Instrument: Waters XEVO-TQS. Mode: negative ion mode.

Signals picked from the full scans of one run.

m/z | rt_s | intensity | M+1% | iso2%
422.951 | 192 | 1.6e7 | 61 | -
401.803 | 192 | 1.5e7 | 94 | -
449.618 | 192 | 1.4e7 | - | -
411.645 | 192 | 1.4e7 | 107 | -
411.579 | 192 | 1.3e7 | - | -
401.603 | 192 | 1.3e7 | 109 | -
401.736 | 192 | 1.3e7 | 100 | -
403.997 | 192 | 1.1e7 | - | -
403.931 | 192 | 1.1e7 | - | -
404.064 | 192 | 1.0e7 | - | -
413.840 | 192 | 9.0e6 | 67 | -
439.909 | 192 | 8.6e6 | 93 | -
421.488 | 192 | 8.4e6 | - | -
439.843 | 192 | 8.3e6 | - | -
413.640 | 192 | 8.2e6 | 67 | -
403.598 | 192 | 7.2e6 | - | -
413.773 | 192 | 6.9e6 | 76 | -
412.842 | 192 | 6.7e6 | 67 | -
413.707 | 192 | 6.2e6 | 89 | -
442.104 | 192 | 5.9e6 | - | -
401.537 | 192 | 5.3e6 | - | -
439.576 | 192 | 5.1e6 | - | -
442.037 | 192 | 4.7e6 | - | -
441.838 | 192 | 4.0e6 | 81 | -
404.662 | 192 | 3.8e6 | - | -
441.106 | 192 | 3.6e6 | - | -
449.485 | 192 | 3.0e6 | - | -
441.904 | 192 | 2.9e6 | 122 | -
432.926 | 192 | 2.8e6 | - | -
421.621 | 194 | 2.8e7 | - | -
421.554 | 194 | 1.7e7 | - | -
401.670 | 194 | 1.3e7 | 102 | -
403.665 | 194 | 7.2e6 | - | -
413.906 | 194 | 6.4e6 | 96 | -
394.155 | 194 | 5.2e6 | - | -
393.623 | 194 | 5.2e6 | 106 | -
411.512 | 194 | 5.1e6 | - | -
393.756 | 194 | 4.5e6 | 115 | -
394.221 | 194 | 4.5e6 | - | -
441.771 | 194 | 3.8e6 | - | -
405.194 | 194 | 2.4e6 | - | -
384.113 | 194 | 2.4e6 | - | -
403.399 | 194 | 2.3e6 | - | -
134.393 | 196 | 1.1e7 | - | -
134.459 | 196 | 1.1e7 | - | -
132.531 | 196 | 1.0e7 | - | -
132.464 | 196 | 1.0e7 | - | -
132.996 | 196 | 9.8e6 | - | -
133.063 | 196 | 6.6e6 | - | -
394.022 | 196 | 6.2e6 | 73 | -
133.129 | 196 | 5.9e6 | - | -
132.265 | 196 | 5.2e6 | - | -
413.241 | 196 | 5.1e6 | 80 | -
136.920 | 196 | 4.8e6 | - | -
393.689 | 196 | 4.1e6 | - | -
136.454 | 196 | 4.1e6 | - | -
393.822 | 196 | 3.9e6 | - | -
393.889 | 196 | 3.5e6 | - | -
383.913 | 196 | 2.4e6 | - | -
134.526 | 198 | 1.2e7 | - | -
132.930 | 198 | 1.2e7 | - | -
132.664 | 198 | 1.1e7 | - | -
132.398 | 198 | 8.0e6 | - | -
136.321 | 198 | 6.1e6 | - | -
136.787 | 198 | 5.6e6 | - | -
135.124 | 198 | 5.4e6 | - | -
134.260 | 198 | 5.3e6 | - | -
136.521 | 198 | 4.2e6 | - | -
136.388 | 198 | 4.2e6 | - | -
374.071 | 198 | 2.9e6 | - | -
168.509 | 198 | 2.3e6 | - | -
201.229 | 200 | 3.7e6 | - | -
199.233 | 202 | 1.7e7 | - | -
164.319 | 202 | 8.2e6 | - | -
201.628 | 202 | 4.9e6 | - | -
137.651 | 202 | 3.7e6 | - | -
193.647 | 202 | 2.9e6 | - | -
198.103 | 206 | 9.5e6 | - | -
195.842 | 208 | 2.6e7 | - | -
132.797 | 208 | 1.4e7 | - | -
134.925 | 208 | 1.4e7 | - | -
134.659 | 208 | 1.3e7 | - | -
134.592 | 208 | 1.3e7 | - | -
134.792 | 208 | 1.3e7 | - | -
134.858 | 208 | 1.2e7 | - | -
132.863 | 208 | 1.2e7 | - | -
134.725 | 208 | 1.1e7 | - | -
132.597 | 208 | 1.1e7 | - | -
132.730 | 208 | 9.7e6 | - | -
134.991 | 208 | 9.2e6 | - | -
135.058 | 208 | 8.8e6 | - | -
132.331 | 208 | 7.8e6 | - | -
134.326 | 208 | 7.4e6 | - | -
201.162 | 208 | 5.7e6 | - | -
136.720 | 208 | 5.5e6 | - | -
198.169 | 208 | 5.1e6 | - | -
136.587 | 208 | 4.8e6 | - | -
136.654 | 208 | 4.5e6 | - | -
137.053 | 208 | 3.8e6 | - | -
200.165 | 208 | 3.3e6 | - | -
